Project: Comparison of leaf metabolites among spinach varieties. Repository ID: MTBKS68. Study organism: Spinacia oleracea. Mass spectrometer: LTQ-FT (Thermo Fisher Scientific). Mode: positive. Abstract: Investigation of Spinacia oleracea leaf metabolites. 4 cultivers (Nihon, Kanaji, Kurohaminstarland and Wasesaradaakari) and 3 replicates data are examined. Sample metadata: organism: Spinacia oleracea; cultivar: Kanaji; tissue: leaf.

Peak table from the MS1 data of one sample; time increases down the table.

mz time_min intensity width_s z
309.998 0.21 3.1e4 19 -
562.838 0.25 7.6e3 13 -
539.616 0.31 7.9e3 13 -
469.354 0.31 5.9e3 20 -
236.179 0.31 4.1e3 39 -
308.001 0.43 3.4e4 14 -
540.625 0.43 9.9e3 8 -
811.454 0.43 5.2e3 24 -
304.637 0.51 9.8e3 20 -
811.350 0.51 4.3e3 24 -
608.268 0.57 5.1e3 22 -
405.216 0.57 4.6e3 17 -
610.246 0.60 3.4e3 18 -
117.590 0.66 5.5e3 44 -
579.270 0.66 5.3e3 41 -
611.216 0.66 3.8e3 12 -
541.291 0.66 3.5e3 31 -
829.871 0.71 4.1e3 19 -
819.417 0.74 6.6e3 27 -
553.248 0.74 3.4e3 39 -
309.998 0.77 3.1e4 9 1
188.019 0.77 1.8e4 49 -
610.268 0.77 1.4e4 41 -
609.243 0.77 1.0e4 33 -
304.637 0.77 8.7e3 9 -
540.955 0.77 7.2e3 29 -
1185.651 0.80 5.1e3 14 -
541.617 0.83 9.2e3 35 -
1140.655 0.83 4.4e3 30 -
810.433 0.86 4.3e4 69 2
570.330 0.86 1.8e4 15 -
540.603 0.86 1.5e4 13 -
415.449 0.86 1.4e4 19 -
415.198 0.86 1.3e4 32 -
540.621 0.86 9.2e3 22 -
117.590 0.86 6.9e3 17 -
235.184 0.86 6.5e3 24 -
810.472 0.86 6.1e3 22 -
811.454 0.86 5.6e3 23 -
305.143 0.86 4.9e3 13 -
405.218 0.89 5.6e3 40 -
359.746 0.89 5.6e3 25 -
189.018 0.93 1.5e4 34 -
189.020 0.93 5.8e3 32 -
551.353 0.93 5.2e3 15 -
378.027 0.96 3.2e4 135 -
309.998 0.96 2.8e4 27 -
381.036 0.96 2.8e4 46 -
610.268 0.96 1.4e4 54 -
625.277 0.96 5.6e3 25 -
269.809 0.96 4.7e3 17 -
570.313 0.96 4.3e3 12 -
540.628 0.96 2.5e3 20 -
382.029 0.99 1.8e4 46 -
304.637 0.99 9.8e3 12 -
1101.642 0.99 3.3e3 14 -
1139.655 1.02 5.9e3 29 -
235.182 1.11 2.4e4 8 -
308.001 1.16 3.7e4 39 -
304.636 1.16 9.8e3 12 -
117.590 1.16 6.1e3 27 -
379.033 1.16 3.7e3 18 -
548.269 1.19 1.1e4 71 -
539.626 1.19 8.7e3 25 -
405.460 1.19 8.3e3 72 -
1125.688 1.19 6.6e3 35 -
1080.554 1.22 1.0e4 52 -
377.032 1.22 4.8e3 59 -
405.209 1.25 1.2e4 58 -
1361.765 1.25 7.2e3 16 -
611.269 1.25 3.9e3 59 -
612.208 1.28 1.3e4 35 -
304.637 1.28 1.0e4 8 -
377.036 1.30 8.9e3 45 -
269.812 1.30 7.6e3 30 -
811.451 1.30 4.9e3 10 -
1102.733 1.30 3.0e3 19 -
547.935 1.33 1.1e4 31 -
394.328 1.33 5.6e3 27 -
608.267 1.33 5.0e3 10 -
309.998 1.41 2.8e4 8 -
308.001 1.44 3.7e4 19 -
378.030 1.44 3.1e4 27 -
382.029 1.44 1.9e4 65 -
188.019 1.44 1.5e4 25 -
540.621 1.44 7.5e3 12 -
236.177 1.50 4.9e3 25 -
625.276 1.53 7.9e3 30 -
405.214 1.53 4.0e3 20 -
235.182 1.56 2.5e4 8 -
188.019 1.56 1.4e4 15 -
309.004 1.56 6.7e3 40 -
812.920 1.56 4.6e3 19 -
379.031 1.56 4.4e3 32 -
189.018 1.67 1.2e4 67 -
1080.888 1.67 8.2e3 79 -
1361.765 1.67 7.6e3 37 -
579.270 1.67 5.7e3 34 -
611.271 1.67 2.8e3 7 -
376.043 1.70 3.9e4 9 -
1139.654 1.72 7.1e3 30 -
269.812 1.72 6.3e3 34 -
380.042 1.72 4.9e3 7 -
540.627 1.72 3.8e3 32 -
547.935 1.75 8.9e3 67 -
394.331 1.75 7.1e3 27 -
405.460 1.79 1.1e4 27 -
1495.698 1.79 8.5e3 77 -
539.604 1.79 6.1e3 10 -
308.004 1.86 2.9e3 17 -
305.143 1.89 4.3e3 17 -
308.001 1.92 3.8e4 55 -
309.998 1.92 2.8e4 40 -
304.637 1.92 8.3e3 22 -
1116.058 1.92 7.6e3 39 -
641.271 1.92 5.9e3 17 -
1254.542 1.92 4.1e3 11 -
541.282 1.95 2.7e4 74 -
235.183 1.95 2.5e4 11 -
1219.562 1.95 8.9e3 23 -
540.599 1.95 6.5e3 21 -
380.041 1.95 5.5e3 23 -
812.918 1.95 5.2e3 13 -
311.995 1.98 1.1e4 81 -
751.069 1.98 1.1e4 15 -
608.268 1.98 6.5e3 11 -
1140.653 1.98 5.4e3 21 -
379.031 2.01 3.8e3 35 -
844.458 2.05 6.0e3 19 -
810.435 2.08 4.2e4 15 2
415.199 2.08 1.7e4 11 -
304.637 2.08 7.8e3 15 -
117.590 2.08 7.7e3 54 -
236.178 2.08 3.2e3 20 -
376.023 2.11 9.9e3 23 -
609.311 2.11 6.1e3 40 -
189.018 2.14 1.5e4 32 -
188.019 2.14 1.4e4 42 -
609.243 2.14 9.6e3 42 -
609.226 2.14 2.7e3 20 -
810.902 2.17 3.0e4 30 2
1125.687 2.17 8.4e3 40 -
811.349 2.20 4.5e3 40 -
359.754 2.23 8.7e3 32 -
539.614 2.23 7.3e3 17 -
269.810 2.23 5.8e3 17 -
307.996 2.23 2.7e3 20 -
235.182 2.30 2.5e4 14 -
1080.555 2.30 7.6e3 32 -
304.637 2.30 7.1e3 8 -
811.900 2.30 7.1e3 25 -
1219.563 2.30 5.2e3 11 -
1362.268 2.33 5.8e3 19 -
376.016 2.36 2.6e3 17 -
405.448 2.39 6.8e3 59 -
378.029 2.42 3.2e4 22 -
810.433 2.42 3.0e4 17 2
188.019 2.42 1.4e4 19 -
376.023 2.42 9.4e3 13 -
377.036 2.42 5.9e3 20 -
189.018 2.50 1.4e4 30 -
304.637 2.53 1.1e4 17 -
541.616 2.53 9.6e3 75 -
359.748 2.53 6.3e3 21 -
378.020 2.53 6.1e3 81 -
540.599 2.53 5.3e3 45 -
117.590 2.53 5.2e3 23 -
311.001 2.53 4.7e3 10 -
377.032 2.56 6.0e3 51 -
405.210 2.59 1.0e4 64 -
405.460 2.59 1.0e4 32 -
1495.710 2.59 7.6e3 15 -
269.814 2.59 7.3e3 47 -
611.270 2.59 4.1e3 49 -
812.920 2.62 4.8e3 27 -
812.386 2.62 4.0e3 13 -
405.205 2.65 5.4e3 24 -
540.951 2.72 4.5e4 10 -
309.998 2.72 3.6e4 39 -
304.643 2.72 1.8e4 8 -
304.637 2.72 8.7e3 12 -
188.021 2.72 4.8e3 12 -
1361.265 2.75 8.0e3 77 -
539.615 2.78 9.4e3 22 -
269.815 2.78 6.4e3 14 -
379.031 2.78 5.8e3 38 -
553.248 2.78 3.9e3 20 -
541.616 2.81 7.6e3 27 -
540.933 2.81 4.4e3 10 -
189.019 2.84 1.0e4 27 -
539.624 2.84 7.2e3 21 -
394.332 2.84 5.8e3 16 -
608.268 2.84 4.2e3 27 -
541.281 2.87 2.3e4 10 -
188.021 2.87 4.7e3 20 -
304.637 2.90 9.4e3 24 -
579.271 2.90 7.8e3 37 -
188.019 2.95 1.6e4 29 -
189.018 2.95 1.2e4 37 -
378.020 2.95 5.6e3 17 -
